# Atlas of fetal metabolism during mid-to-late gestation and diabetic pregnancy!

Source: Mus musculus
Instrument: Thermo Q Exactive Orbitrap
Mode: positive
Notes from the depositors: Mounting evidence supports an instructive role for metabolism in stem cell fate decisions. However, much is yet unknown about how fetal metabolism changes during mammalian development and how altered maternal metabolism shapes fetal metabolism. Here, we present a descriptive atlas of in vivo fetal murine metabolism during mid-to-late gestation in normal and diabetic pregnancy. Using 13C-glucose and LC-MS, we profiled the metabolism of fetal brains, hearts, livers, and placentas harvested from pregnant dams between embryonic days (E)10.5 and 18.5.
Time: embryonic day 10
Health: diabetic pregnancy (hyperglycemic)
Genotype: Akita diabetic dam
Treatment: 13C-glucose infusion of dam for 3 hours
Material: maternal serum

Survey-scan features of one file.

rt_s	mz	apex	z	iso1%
374	875.030	7.5e4	-	-
374	873.528	7.2e4	2	91
374	212.011	6.9e4	-	-
374	162.101	6.4e4	-	-
374	969.028	5.8e4	1	91
374	116.059	5.7e4	-	-
374	182.106	4.6e4	-	-
374	972.254	3.9e4	-	-
374	797.247	3.8e4	1	64
374	182.015	3.8e4	-	-
374	315.016	3.5e4	-	-
374	206.044	3.4e4	-	-
374	297.289	3.1e4	-	-
374	160.122	3.0e4	-	-
374	102.092	2.9e4	-	-
374	794.756	2.7e4	-	-
374	872.025	2.6e4	-	-
374	198.088	2.3e4	-	-
377	970.364	2.6e5	1	31
377	332.144	2.1e5	1	22
377	970.254	2.1e5	3	124
377	970.143	1.3e5	3	243
377	876.134	1.1e5	-	-
377	311.020	9.7e4	-	-
377	968.917	9.1e4	-	-
377	875.131	9.0e4	-	-
377	306.024	5.8e4	-	-
377	365.173	3.8e4	-	-
377	891.837	3.7e4	-	-
377	873.225	3.2e4	-	-
380	162.168	3.2e5	1	7
380	162.106	3.1e5	-	-
380	344.133	2.1e5	1	25
380	875.532	1.9e5	2	85
380	160.154	1.9e5	-	-
380	875.431	1.9e5	2	86
380	163.109	1.9e5	-	-
380	160.109	1.6e5	-	-
380	160.186	1.4e5	-	-
380	160.127	1.3e5	-	-
